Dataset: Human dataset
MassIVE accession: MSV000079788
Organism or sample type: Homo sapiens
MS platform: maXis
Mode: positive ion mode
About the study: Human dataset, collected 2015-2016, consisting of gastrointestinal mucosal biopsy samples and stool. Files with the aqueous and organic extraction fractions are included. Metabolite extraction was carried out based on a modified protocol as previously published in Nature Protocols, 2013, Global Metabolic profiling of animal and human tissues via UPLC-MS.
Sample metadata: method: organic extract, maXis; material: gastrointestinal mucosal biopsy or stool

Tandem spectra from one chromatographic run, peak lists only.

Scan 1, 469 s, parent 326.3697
#	ProductMz	Intensity
1	136.926	1
2	153.056	1
3	182.053	1
4	184.199	6
5	186.216	28
6	187.220	4
7	326.369	100

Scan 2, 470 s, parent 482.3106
#	ProductMz	Intensity
1	95.080	8
2	98.980	5
3	103.078	6
4	104.104	7
5	109.094	10
6	114.092	10
7	123.047	6
8	123.111	6
9	124.013	6
10	124.994	9
11	155.008	29
12	159.113	5
13	161.123	6
14	164.114	6
15	173.022	6
16	184.069	17
17	185.034	6
18	205.170	7
19	262.064	6
20	276.063	6
21	280.147	6
22	295.202	6
23	310.301	28
24	310.972	6
25	323.257	6
26	335.285	6
27	339.283	6
28	341.237	6
29	341.295	100
30	342.299	22
31	343.304	6
32	379.745	6
33	384.326	6
34	386.175	7
35	478.316	7
36	480.236	8

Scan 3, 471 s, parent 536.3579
#	ProductMz	Intensity
1	98.981	3
2	109.098	5
3	155.006	4
4	173.017	5
5	216.059	5
6	321.308	4
7	364.348	18
8	365.352	8
9	395.341	100
10	396.345	20
11	397.349	5

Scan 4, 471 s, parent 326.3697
#	ProductMz	Intensity
1	174.991	1
2	184.201	3
3	186.216	29
4	187.220	6
5	326.370	100

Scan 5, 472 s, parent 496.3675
#	ProductMz	Intensity
1	98.983	24
2	104.106	29
3	124.999	10
4	136.929	8
5	144.080	9
6	146.077	9
7	155.007	14
8	159.117	8
9	160.122	11
10	163.010	9
11	173.020	21
12	181.013	8
13	181.117	8
14	184.070	100
15	192.070	8
16	192.097	10
17	204.999	9
18	213.937	8
19	229.215	8
20	248.027	9
21	255.092	9
22	257.189	9
23	263.178	10
24	275.184	9
25	277.141	8
26	285.169	15
27	296.013	10
28	308.320	8
29	313.261	13
30	322.339	14
31	328.121	8
32	421.246	8
33	430.294	9
34	453.321	9
35	465.227	21
36	494.373	9

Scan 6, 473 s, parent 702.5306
#	ProductMz	Intensity
1	122.107	3
2	146.980	9
3	151.143	5
4	184.071	100
5	185.074	4
6	265.247	4
7	279.265	7
8	305.281	3
9	313.271	18
10	314.273	6
11	339.285	31
12	340.288	9
13	364.256	7
14	390.272	8
15	392.280	4
16	497.377	3
17	515.358	3
18	516.368	7
19	519.359	44
20	519.432	4
21	520.360	15
22	561.514	4
23	562.512	4
24	640.359	5
25	643.344	14
26	644.351	7
27	645.361	4
28	700.443	4

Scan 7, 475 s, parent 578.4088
#	ProductMz	Intensity
1	104.105	14
2	124.997	7
3	184.070	100
4	185.073	6
5	258.103	3
6	267.161	4
7	395.345	8
8	560.403	3
9	578.407	23

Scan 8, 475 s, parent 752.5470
#	ProductMz	Intensity
1	109.099	7
2	117.069	6
3	119.084	11
4	120.963	8
5	133.098	11
6	138.049	9
7	146.979	14
8	147.113	14
9	150.133	6
10	172.115	7
11	184.071	49
12	185.075	6
13	189.164	8
14	203.179	12
15	269.222	17
16	285.218	8
17	294.310	11
18	307.294	19
19	312.317	7
20	330.276	11
21	361.268	100
22	362.272	29
23	363.278	9
24	389.299	7
25	392.284	27
26	393.291	6
27	475.283	6
28	484.272	7
29	491.242	7
30	495.396	13
31	502.310	6
32	551.495	6
33	611.524	9
34	612.538	9
35	613.542	12
36	697.461	11

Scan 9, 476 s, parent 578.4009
#	ProductMz	Intensity
1	104.103	21
2	124.996	5
3	184.068	100
4	185.072	7
5	395.341	4
6	560.389	5
7	578.401	19

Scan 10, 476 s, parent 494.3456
#	ProductMz	Intensity
1	142.022	4
2	155.006	11
3	184.068	6
4	322.337	100
5	323.341	26
6	340.347	26
7	341.349	10
8	420.309	8
9	476.335	10
10	494.346	13

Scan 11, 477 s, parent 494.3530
#	ProductMz	Intensity
1	155.007	9
2	322.341	100
3	323.345	29
4	324.349	3
5	340.352	24
6	341.354	7
7	420.316	10
8	476.340	9
9	494.351	16

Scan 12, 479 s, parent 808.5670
#	ProductMz	Intensity
1	124.997	3
2	146.978	22
3	184.070	100
4	185.074	6
5	603.524	7
6	625.505	14
7	626.508	4
8	749.494	11
9	750.498	7
10	806.544	3
11	808.568	14

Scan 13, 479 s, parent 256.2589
#	ProductMz	Intensity
1	88.073	4
2	99.967	3
3	100.959	4
4	102.090	9
5	103.957	4
6	104.946	3
7	107.082	4
8	114.125	4
9	115.959	5
10	116.104	6
11	119.953	3
12	119.976	3
13	123.117	5
14	123.958	4
15	131.085	4
16	141.985	7
17	143.972	4
18	147.954	4
19	148.951	5
20	148.971	6
21	149.130	4
22	156.975	4
23	158.983	10
24	159.109	3
25	166.981	4
26	169.098	4
27	173.091	3
28	176.978	4
29	178.973	4
30	186.181	4
31	189.999	3
32	200.193	6
33	214.204	3
34	228.979	3
35	244.138	3
36	256.258	100

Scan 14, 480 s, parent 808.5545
#	ProductMz	Intensity
1	146.977	32
2	184.067	100
3	185.069	5
4	603.514	8
5	625.493	18
6	626.499	6
7	749.482	13
8	750.486	6
9	808.552	18

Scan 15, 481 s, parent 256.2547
#	ProductMz	Intensity
1	54.915	5
2	97.057	11
3	101.962	6
4	102.089	7
5	107.081	8
6	115.957	6
7	116.102	6
8	116.967	6
9	117.951	10
10	118.966	6
11	119.946	6
12	127.967	5
13	128.965	5
14	130.117	5
15	132.958	7
16	134.104	8
17	135.961	7
18	137.961	7
19	144.129	5
20	146.962	9
21	149.131	7
22	149.945	5
23	150.062	6
24	154.070	5
25	157.962	7
26	158.143	5
27	163.955	5
28	167.135	5
29	168.078	6
30	172.159	5
31	173.125	7
32	176.954	5
33	189.994	5
34	198.127	5
35	198.902	6
36	256.254	100

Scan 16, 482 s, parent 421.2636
#	ProductMz	Intensity
1	94.938	8
2	95.082	15
3	98.981	36
4	104.139	7
5	109.099	8
6	119.081	6
7	124.998	10
8	133.061	8
9	145.106	7
10	151.140	6
11	153.026	6
12	155.007	100
13	155.966	7
14	163.011	12
15	166.061	12
16	169.010	13
17	173.159	7
18	184.068	29
19	185.007	11
20	185.075	6
21	191.172	6
22	209.060	7
23	212.025	6
24	219.008	6
25	227.013	7
26	272.139	6
27	277.145	7
28	312.151	6
29	321.209	9
30	333.143	9
31	334.161	8
32	335.161	10
33	338.234	6
34	339.210	10
35	354.187	7
36	419.309	10

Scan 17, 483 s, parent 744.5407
#	ProductMz	Intensity
1	67.978	4
2	95.084	6
3	97.099	4
4	98.074	4
5	135.115	6
6	137.129	4
7	153.126	4
8	171.070	4
9	175.143	4
10	184.069	83
11	185.073	4
12	197.040	4
13	198.046	4
14	201.084	4
15	265.248	9
16	267.112	4
17	305.144	4
18	306.267	10
19	306.977	4
20	308.284	4
21	310.308	9
22	339.288	6
23	341.294	4
24	367.306	4
25	502.312	4
26	506.342	5
27	559.633	4
28	561.063	4
29	561.397	7
30	603.524	100
31	603.640	4
32	604.527	45
33	605.439	4
34	605.533	7
35	606.544	9
36	685.396	4

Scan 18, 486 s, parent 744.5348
#	ProductMz	Intensity
1	95.081	10
2	109.097	8
3	111.111	6
4	123.113	6
5	133.097	5
6	137.127	8
7	149.125	6
8	163.145	6
9	184.069	95
10	185.072	9
11	247.239	6
12	263.231	5
13	264.236	6
14	265.247	11
15	267.260	9
16	271.135	8
17	308.288	8
18	319.188	10
19	321.201	8
20	323.143	5
21	331.198	5
22	337.195	15
23	337.267	14
24	339.210	7
25	339.278	7
26	340.212	6
27	504.331	8
28	506.347	18
29	507.340	7
30	508.349	5
31	601.496	6
32	602.520	5
33	603.519	100
34	604.522	54
35	605.531	32
36	606.532	8

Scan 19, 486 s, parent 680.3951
#	ProductMz	Intensity
1	95.080	4
2	104.103	4
3	109.097	11
4	109.116	5
5	110.101	4
6	121.060	4
7	123.113	4
8	155.007	6
9	155.103	15
10	173.111	4
11	184.068	74
12	185.075	7
13	196.126	4
14	229.138	13
15	242.132	11
16	243.136	7
17	268.263	4
18	313.265	5
19	331.210	4
20	341.294	9
21	342.298	5
22	347.245	3
23	348.331	3
24	349.263	4
25	349.290	4
26	350.246	5
27	353.256	100
28	354.259	9
29	374.288	4
30	421.258	5
31	495.391	85
32	496.395	35
33	497.399	9
34	520.423	6
35	564.419	3
36	678.445	5

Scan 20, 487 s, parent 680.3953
#	ProductMz	Intensity
1	95.082	7
2	109.098	17
3	110.099	3
4	119.080	5
5	123.113	4
6	125.003	4
7	137.093	5
8	155.004	8
9	155.102	8
10	184.068	92
11	185.072	12
12	229.139	10
13	242.134	6
14	267.262	5
15	341.295	7
16	342.300	9
17	350.241	4
18	353.256	84
19	353.308	4
20	354.260	13
21	354.291	4
22	495.392	100
23	496.394	34
24	497.400	3
25	504.328	3
26	520.419	3
27	678.449	7

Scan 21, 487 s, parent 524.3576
#	ProductMz	Intensity
1	95.082	11
2	104.104	24
3	119.082	5
4	125.000	13
5	149.091	6
6	155.007	12
7	173.015	11
8	184.069	100
9	185.073	8
10	189.000	6
11	192.953	5
12	258.102	9
13	295.185	11
14	308.288	6
15	309.301	7
16	319.256	6
17	339.208	6
18	341.293	27
19	342.298	11
20	348.354	14
21	349.357	15
22	352.347	20
23	353.350	12
24	354.292	8
25	367.367	20
26	383.342	79
27	383.397	6
28	384.351	27
29	385.351	7
30	447.331	6
31	451.077	6
32	504.329	8
33	504.361	6
34	506.346	8
35	522.358	7
36	524.355	9

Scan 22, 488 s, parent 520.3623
#	ProductMz	Intensity
1	98.981	5
2	104.103	10
3	142.022	5
4	152.138	4
5	155.007	6
6	163.145	3
7	184.067	26
8	283.002	3
9	307.197	3
10	348.352	100
11	349.357	20
12	350.356	3
13	352.347	4
14	366.363	32
15	367.367	14
16	383.343	13
17	446.329	7
18	502.355	9
19	503.352	4
20	520.363	22

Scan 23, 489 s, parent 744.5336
#	ProductMz	Intensity
1	81.008	3
2	104.104	5
3	107.083	3
4	109.097	9
5	111.078	4
6	124.996	3
7	135.113	3
8	137.128	5
9	139.109	4
10	143.128	3
11	155.173	3
12	161.125	5
13	163.145	6
14	184.069	62
15	263.230	6
16	264.230	4
17	265.246	5
18	267.260	4
19	306.273	5
20	319.252	5
21	337.263	4
22	339.284	7
23	341.297	9
24	474.287	3
25	493.366	4
26	506.358	5
27	573.909	3
28	584.284	3
29	603.519	100
30	604.135	3
31	604.523	53
32	605.529	14
33	606.533	7
34	641.351	5
35	664.013	4
36	726.364	5

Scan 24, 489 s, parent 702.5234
#	ProductMz	Intensity
1	95.082	7
2	98.986	4
3	109.097	4
4	111.112	4
5	121.096	8
6	124.998	5
7	135.110	8
8	173.846	4
9	177.088	4
10	184.068	100
11	207.997	5
12	240.237	4
13	279.260	4
14	282.279	4
15	284.288	6
16	308.283	7
17	311.253	4
18	313.266	39
19	314.267	12
20	323.350	4
21	339.281	67
22	340.286	14
23	341.291	4
24	364.252	12
25	365.249	4
26	391.268	5
27	438.294	5
28	470.360	4
29	506.338	4
30	517.368	8
31	518.378	7
32	519.385	6
33	562.518	5
34	605.504	4
35	699.439	5
36	700.434	10

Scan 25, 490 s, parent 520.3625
#	ProductMz	Intensity
1	98.983	8
2	104.103	5
3	124.996	4
4	137.002	3
5	142.128	3
6	155.004	15
7	166.845	3
8	184.069	23
9	185.074	6
10	187.238	3
11	226.039	3
12	246.081	3
13	270.111	3
14	283.263	3
15	332.963	3
16	334.350	3
17	348.352	100
18	348.403	5
19	349.355	33
20	350.361	4
21	363.159	4
22	366.360	37
23	367.368	10
24	368.368	4
25	373.365	4
26	383.343	9
27	399.197	3
28	446.326	12
29	447.330	4
30	459.224	6
31	502.351	9
32	503.356	5
33	504.327	5
34	520.361	23

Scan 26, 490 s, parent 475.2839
#	ProductMz	Intensity
1	184.067	4
2	231.072	4
3	249.077	3
4	251.040	95
5	252.044	17
6	293.106	4
7	306.264	3
8	307.047	3
9	307.101	100
10	308.105	23
11	309.114	3
12	337.199	4
13	363.163	84
14	364.167	20
15	365.167	5
16	419.222	10

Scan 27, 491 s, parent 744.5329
#	ProductMz	Intensity
1	91.053	4
2	95.082	5
3	105.069	3
4	107.083	3
5	109.097	7
6	111.118	3
7	123.114	4
8	137.130	3
9	149.132	4
10	162.009	4
11	184.068	94
12	185.067	4
13	185.989	3
14	203.100	4
15	247.235	4
16	249.249	3
17	263.230	15
18	265.242	5
19	267.262	6
20	289.256	3
21	306.270	6
22	310.306	5
23	321.265	3
24	337.263	6
25	339.275	4
26	341.298	3
27	478.314	5
28	495.395	4
29	506.341	5
30	558.017	3
31	563.359	3
32	582.781	3
33	603.519	100
34	604.520	31
35	605.527	18
36	689.352	3

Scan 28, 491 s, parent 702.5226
#	ProductMz	Intensity
1	109.099	6
2	124.048	6
3	149.128	8
4	177.111	7
5	184.068	100
6	185.069	11
7	193.837	5
8	207.994	6
9	222.144	6
10	239.234	8
11	257.239	10
12	265.246	8
13	266.276	14
14	270.938	6
15	279.261	14
16	282.274	6
17	308.288	7
18	311.250	9
19	313.265	45
20	314.265	11
21	319.193	5
22	337.257	5
23	339.279	97
24	340.284	18
25	364.251	27
26	365.997	7
27	390.271	8
28	391.270	9
29	428.172	7
30	461.150	5
31	478.312	6
32	517.376	14
33	521.405	7
34	561.505	10
35	562.504	7
36	641.360	9

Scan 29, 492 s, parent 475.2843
#	ProductMz	Intensity
1	147.113	6
2	175.011	3
3	184.070	4
4	251.040	100
5	252.045	14
6	307.101	82
7	308.104	18
8	363.162	79
9	364.164	14
10	365.164	4
11	419.220	8

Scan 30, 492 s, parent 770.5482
#	ProductMz	Intensity
1	94.071	5
2	107.082	4
3	123.113	7
4	151.140	7
5	178.795	4
6	184.068	100
7	185.073	7
8	217.156	4
9	229.206	4
10	249.250	5
11	265.244	4
12	267.262	7
13	313.265	6
14	331.264	5
15	332.292	5
16	339.280	5
17	341.290	14
18	342.304	5
19	345.265	5
20	360.994	4
21	363.277	11
22	407.234	6
23	432.080	5
24	446.297	4
25	482.368	4
26	497.263	4
27	626.511	4
28	627.521	23
29	628.517	9
30	629.533	86
31	629.623	6
32	630.536	46
33	631.547	11
34	632.545	8
35	711.460	4
36	760.564	5

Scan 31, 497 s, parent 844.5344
#	ProductMz	Intensity
1	146.977	4
2	184.067	100
3	185.069	10
4	661.477	34
5	662.479	19
6	663.481	4
7	785.464	29
8	786.465	13
9	787.477	4
10	844.535	21

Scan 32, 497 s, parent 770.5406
#	ProductMz	Intensity
1	95.084	4
2	105.064	5
3	119.081	5
4	124.995	6
5	137.043	4
6	139.142	4
7	146.977	4
8	168.062	4
9	175.108	4
10	184.067	100
11	185.070	5
12	187.142	5
13	203.171	9
14	204.176	5
15	219.198	4
16	267.257	9
17	277.185	4
18	322.200	3
19	332.285	6
20	337.189	7
21	339.280	7
22	341.290	21
23	342.296	6
24	363.275	7
25	407.230	4
26	412.761	8
27	504.333	5
28	506.345	6
29	560.775	3
30	627.509	26
31	628.513	15
32	629.363	4
33	629.526	71
34	630.530	36
35	631.536	7
36	659.373	6

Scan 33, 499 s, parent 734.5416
#	ProductMz	Intensity
1	184.067	64
2	185.069	5
3	244.142	4
4	376.259	6
5	379.268	100
6	380.271	25
7	734.545	5

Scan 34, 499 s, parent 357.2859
#	ProductMz	Intensity
1	91.052	8
2	93.067	22
3	95.082	33
4	97.061	14
5	97.097	11
6	99.076	11
7	107.081	39
8	109.096	48
9	111.076	9
10	111.113	12
11	121.096	71
12	122.098	6
13	123.111	16
14	125.090	11
15	135.111	100
16	136.113	16
17	137.127	11
18	139.106	12
19	140.107	6
20	149.126	58
21	151.140	11
22	153.122	14
23	163.142	19
24	165.157	26
25	167.138	15
26	177.156	14
27	179.170	7
28	191.171	8
29	195.165	6
30	205.186	7
31	247.232	83
32	248.236	22
33	265.243	75
34	266.247	14
35	339.278	46
36	340.282	19

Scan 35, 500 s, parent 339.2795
#	ProductMz	Intensity
1	86.085	8
2	91.052	14
3	93.066	24
4	95.082	23
5	97.060	17
6	97.099	10
7	99.039	8
8	106.067	8
9	107.082	25
10	109.096	17
11	110.099	8
12	111.074	18
13	121.097	41
14	122.103	8
15	123.113	13
16	125.090	12
17	130.996	7
18	135.113	44
19	136.117	13
20	139.108	12
21	149.128	35
22	150.128	8
23	151.143	8
24	153.120	14
25	163.142	13
26	165.157	10
27	167.133	8
28	180.176	7
29	183.172	7
30	185.181	8
31	209.116	9
32	219.202	7
33	247.234	13
34	248.237	12
35	265.236	24
36	339.277	100

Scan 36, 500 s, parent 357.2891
#	ProductMz	Intensity
1	91.050	7
2	93.066	15
3	95.082	43
4	97.061	15
5	97.098	10
6	105.064	4
7	107.082	26
8	108.085	4
9	109.097	42
10	111.077	9
11	111.112	10
12	121.097	70
13	122.099	10
14	123.112	16
15	125.093	5
16	135.112	100
17	136.116	9
18	137.126	8
19	139.107	11
20	149.127	47
21	151.142	13
22	153.123	8
23	163.143	26
24	165.157	17
25	177.158	15
26	178.161	5
27	179.173	5
28	181.153	5
29	191.174	7
30	205.190	6
31	247.233	54
32	248.238	9
33	265.245	52
34	266.247	13
35	339.279	38
36	340.283	16

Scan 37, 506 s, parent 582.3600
#	ProductMz	Intensity
1	95.084	3
2	98.981	6
3	106.046	4
4	155.005	23
5	173.016	13
6	239.040	5
7	323.316	5
8	337.016	5
9	364.345	3
10	393.071	8
11	397.355	100
12	398.359	34
13	399.362	5
14	410.351	16
15	411.353	3
16	469.101	5
17	477.319	4
18	525.164	12
19	526.167	5

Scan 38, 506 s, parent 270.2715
#	ProductMz	Intensity
1	93.067	4
2	100.072	5
3	101.964	4
4	102.088	7
5	102.109	4
6	107.081	4
7	116.111	4
8	118.962	5
9	127.990	4
10	130.120	4
11	133.982	4
12	134.955	4
13	135.961	7
14	136.949	4
15	139.985	4
16	145.959	7
17	147.954	4
18	148.970	6
19	156.024	3
20	158.150	5
21	158.981	5
22	166.979	10
23	168.975	4
24	175.156	4
25	176.978	4
26	177.956	4
27	183.137	4
28	189.993	5
29	191.002	4
30	191.986	4
31	197.129	4
32	198.030	4
33	214.967	3
34	233.008	4
35	265.243	5
36	270.270	100

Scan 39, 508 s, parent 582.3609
#	ProductMz	Intensity
1	98.981	5
2	106.047	3
3	155.006	18
4	173.017	13
5	260.044	4
6	397.357	100
7	398.360	27
8	399.364	4
9	410.351	14
10	411.353	4
11	477.322	5
12	525.166	3

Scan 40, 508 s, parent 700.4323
#	ProductMz	Intensity
1	95.081	4
2	109.097	6
3	121.099	5
4	123.112	6
5	125.000	5
6	146.978	26
7	155.103	4
8	184.067	48
9	185.070	11
10	257.239	6
11	266.272	5
12	279.263	7
13	292.295	5
14	313.266	27
15	314.269	8
16	339.279	54
17	340.281	19
18	343.212	5
19	357.098	9
20	364.249	8
21	365.253	4
22	379.272	5
23	390.268	10
24	495.388	7
25	496.402	8
26	517.371	100
27	517.456	6
28	518.377	37
29	519.380	5
30	561.504	6
31	622.015	4
32	641.360	58
33	642.363	22
34	643.366	10
35	698.421	4
36	700.433	27
